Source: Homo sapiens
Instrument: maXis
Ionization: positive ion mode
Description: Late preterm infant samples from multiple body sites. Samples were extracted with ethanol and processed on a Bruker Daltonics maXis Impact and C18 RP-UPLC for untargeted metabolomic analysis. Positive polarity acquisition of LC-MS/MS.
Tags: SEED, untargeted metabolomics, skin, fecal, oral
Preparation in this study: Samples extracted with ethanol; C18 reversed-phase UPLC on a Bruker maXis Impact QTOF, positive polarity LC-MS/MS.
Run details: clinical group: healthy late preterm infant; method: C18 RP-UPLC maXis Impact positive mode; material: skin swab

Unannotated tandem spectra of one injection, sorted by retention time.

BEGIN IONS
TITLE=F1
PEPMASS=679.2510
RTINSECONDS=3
337.1046 50
338.1077 10
365.1366 100
366.1428 23
367.1499 4
622.0367 3
END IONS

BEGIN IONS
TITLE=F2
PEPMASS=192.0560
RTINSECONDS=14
97.0272 15
101.0066 29
111.0021 13
113.0080 32
119.0190 85
131.0188 98
133.0328 13
137.0292 29
143.0187 57
144.0198 16
145.0346 21
149.0293 45
155.0185 63
161.0292 50
167.0209 14
173.0300 100
175.0287 15
185.0307 32
END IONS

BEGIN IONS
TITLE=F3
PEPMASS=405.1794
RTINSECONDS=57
105.0308 8
143.1035 5
149.0586 14
181.0543 8
199.0639 36
217.0745 100
218.0789 8
227.0591 10
233.0806 6
235.0859 40
236.0895 6
245.0696 99
246.0753 7
263.0795 36
341.1631 5
359.1674 5
END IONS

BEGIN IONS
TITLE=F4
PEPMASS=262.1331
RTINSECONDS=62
143.1049 37
199.0652 45
217.0745 100
262.1313 90
END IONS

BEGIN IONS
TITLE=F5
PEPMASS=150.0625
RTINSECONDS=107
77.0384 17
95.0477 19
105.0360 100
106.0335 5
END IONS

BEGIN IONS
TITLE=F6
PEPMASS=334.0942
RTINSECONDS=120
105.0316 25
106.0357 3
149.0585 100
150.0626 15
215.0227 2
END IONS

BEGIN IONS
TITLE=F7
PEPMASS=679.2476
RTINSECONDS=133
337.1043 57
338.1028 9
365.1343 100
366.1394 28
367.1401 3
END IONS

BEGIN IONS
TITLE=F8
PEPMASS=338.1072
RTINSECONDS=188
139.0488 31
167.0656 26
181.0490 33
235.0847 52
338.1076 100
END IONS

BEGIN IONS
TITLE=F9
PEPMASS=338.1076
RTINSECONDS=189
105.0327 18
133.0970 20
139.0489 18
181.0491 27
215.0196 20
338.1098 100
END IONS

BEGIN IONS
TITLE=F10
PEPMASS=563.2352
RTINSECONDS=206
181.0493 3
245.0679 14
247.0944 18
253.1444 3
261.0428 4
263.0789 19
267.1558 18
285.1255 4
299.0917 4
301.0967 28
302.0995 6
303.0835 3
319.1049 100
320.1079 10
321.1249 8
337.1057 14
365.1298 3
563.2355 6
END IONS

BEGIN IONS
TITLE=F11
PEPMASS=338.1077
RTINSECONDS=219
107.0494 18
141.0540 14
169.0523 37
170.0564 100
171.0606 12
181.1241 21
267.1580 20
318.1882 13
335.1785 11
336.1881 23
336.2139 22
338.1087 52
END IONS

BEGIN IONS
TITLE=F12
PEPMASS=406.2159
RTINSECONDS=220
89.0583 5
133.0862 11
149.0588 5
207.0523 6
218.0948 7
233.0779 8
252.0900 6
277.0923 8
381.1924 5
403.2071 10
403.7083 24
404.2289 5
404.7158 6
406.2173 100
END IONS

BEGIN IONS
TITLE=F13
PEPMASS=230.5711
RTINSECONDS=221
77.0375 6
95.0482 9
105.0329 87
106.0362 10
117.0002 2
137.0126 2
145.0171 4
149.0593 43
150.0634 9
160.9902 14
163.0267 7
179.0014 37
180.0050 4
181.0368 4
197.0116 61
198.0166 6
215.0224 100
216.0259 9
END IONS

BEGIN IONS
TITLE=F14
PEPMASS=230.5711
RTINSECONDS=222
56.9652 3
77.0377 5
95.0481 13
105.0327 89
106.0365 9
117.0006 4
118.9992 3
145.0158 3
149.0588 48
150.0623 7
160.9901 15
163.0270 7
179.0010 41
181.0374 4
197.0115 64
198.0140 5
215.0220 100
216.0253 10
END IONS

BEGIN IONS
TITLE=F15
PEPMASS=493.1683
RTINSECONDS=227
151.0377 9
179.0010 4
181.0490 18
197.0118 13
215.0221 22
233.0781 4
257.1057 4
267.0542 21
273.1003 4
283.0847 22
285.0215 5
285.0635 37
286.0668 4
301.0947 100
302.0992 14
303.0295 17
319.1057 33
320.1084 6
END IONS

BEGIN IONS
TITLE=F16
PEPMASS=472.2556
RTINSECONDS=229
89.0585 5
105.0325 3
133.0866 7
144.0775 5
149.0572 4
177.1124 3
181.0487 3
207.0596 4
215.0233 3
233.0784 33
261.1087 16
263.1208 9
265.1403 12
267.1572 3
469.2481 22
469.7469 16
470.2451 7
472.2553 100
END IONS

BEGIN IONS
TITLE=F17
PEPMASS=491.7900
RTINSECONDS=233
89.0594 55
133.0851 100
144.0746 25
178.9999 35
197.0144 33
215.0265 42
265.1445 23
267.0575 24
279.1578 30
281.0150 27
281.1351 35
281.1721 30
283.1536 33
285.0667 64
301.0930 69
303.0325 46
303.1468 26
489.2612 43
END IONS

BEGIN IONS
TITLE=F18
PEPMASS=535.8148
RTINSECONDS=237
58.0422 14
89.0579 53
133.0847 100
144.0770 38
166.0903 38
177.1126 72
215.0239 23
218.0952 13
233.0777 22
249.1496 13
259.0793 17
285.0724 14
295.1550 16
323.1436 24
325.1255 22
337.1048 15
365.1355 14
533.2974 32
END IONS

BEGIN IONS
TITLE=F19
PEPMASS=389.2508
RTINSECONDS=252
155.1062 4
167.0720 3
191.0988 3
215.0177 3
217.0810 31
218.0816 3
227.1304 4
235.0933 3
247.0900 3
267.0622 4
285.0643 3
301.0984 3
333.1661 3
373.1986 4
387.1823 3
387.2334 3
389.2496 100
END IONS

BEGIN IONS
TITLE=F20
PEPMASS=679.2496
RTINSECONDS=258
335.1814 11
337.1042 51
338.1077 14
339.1090 2
349.1966 2
351.2163 10
363.1866 4
365.1359 100
365.1953 5
366.1377 20
367.1409 5
367.2110 2
END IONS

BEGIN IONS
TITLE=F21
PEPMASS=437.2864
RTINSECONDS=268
149.0585 4
163.0759 3
215.0234 7
334.0956 3
377.2239 4
419.2649 5
434.2331 3
435.2336 39
435.2685 29
437.2857 100
END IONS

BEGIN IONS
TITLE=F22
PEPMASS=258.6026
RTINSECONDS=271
77.0367 3
95.0489 6
105.0326 100
106.0372 10
133.0160 3
151.0273 4
160.9913 12
163.0748 31
164.0795 4
179.0011 31
180.0035 4
197.0122 57
198.0159 4
211.0279 6
215.0225 82
216.0275 8
229.0366 4
233.0352 5
END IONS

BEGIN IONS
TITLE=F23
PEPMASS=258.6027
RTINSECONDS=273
95.0476 5
105.0324 100
106.0356 9
131.0024 3
133.0124 2
149.0134 3
151.0271 5
160.9895 11
163.0746 36
164.0788 7
179.0018 28
193.0174 3
197.0124 45
198.0141 3
211.0272 6
215.0220 73
216.0240 7
229.0365 6
END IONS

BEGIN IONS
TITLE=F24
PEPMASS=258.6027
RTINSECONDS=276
105.0327 62
106.0364 8
112.9906 3
131.0022 4
133.0168 3
149.0113 3
160.9898 12
163.0753 19
164.0780 4
179.0010 34
191.0585 5
197.0117 63
198.0128 4
207.0543 3
209.0706 2
215.0222 100
216.0248 8
233.0342 6
END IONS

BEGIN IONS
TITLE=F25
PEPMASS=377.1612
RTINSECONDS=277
105.0323 22
145.0691 7
160.9903 7
179.0010 19
191.0582 9
197.0117 41
197.0834 22
206.0868 11
209.0688 13
215.0225 64
233.0337 5
255.0522 5
258.1008 100
259.1041 5
277.0749 9
295.0848 44
296.0886 6
313.0950 29
END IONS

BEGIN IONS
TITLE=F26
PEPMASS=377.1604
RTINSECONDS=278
105.0319 26
145.0692 10
160.9897 10
179.0018 17
191.0592 11
197.0112 36
197.0835 22
198.0162 5
206.0865 11
209.0674 14
215.0227 67
216.0264 5
255.0546 6
258.1009 100
277.0756 8
295.0847 47
296.0874 5
313.0948 28
END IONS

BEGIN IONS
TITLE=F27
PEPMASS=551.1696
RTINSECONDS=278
179.0008 13
197.0124 31
215.0226 49
255.0543 8
261.1090 7
277.0728 9
295.0846 78
296.0834 8
313.0520 18
313.0952 98
314.0984 10
331.0609 100
332.0637 13
333.0568 27
399.1138 7
417.1212 8
515.1944 11
549.2997 9
END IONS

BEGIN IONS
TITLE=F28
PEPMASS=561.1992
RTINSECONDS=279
179.0016 7
197.0124 24
215.0222 33
255.0504 4
261.1117 16
262.1148 6
277.0775 6
295.0856 45
296.0902 5
313.0958 60
314.0987 7
321.1684 6
323.0789 100
323.1816 10
324.0838 22
341.0901 82
342.0932 19
515.1901 5
END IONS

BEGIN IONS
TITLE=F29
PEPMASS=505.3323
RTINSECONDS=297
125.0957 3
181.1234 3
189.1107 3
191.1072 3
227.1268 11
233.0791 9
241.1449 3
245.1380 5
261.1090 3
265.1407 4
267.1340 3
267.1563 3
283.1564 3
289.1355 4
301.1637 4
471.2581 3
503.2965 10
505.3334 100
END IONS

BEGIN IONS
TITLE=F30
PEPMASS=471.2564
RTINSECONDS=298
125.0959 7
133.1015 6
149.0943 7
163.1127 5
175.1101 5
181.1215 8
215.0217 6
227.1287 11
233.0769 18
235.0885 6
245.0710 13
259.0927 6
261.0612 8
261.1093 100
262.1169 12
263.0791 9
301.0958 7
319.1078 7
END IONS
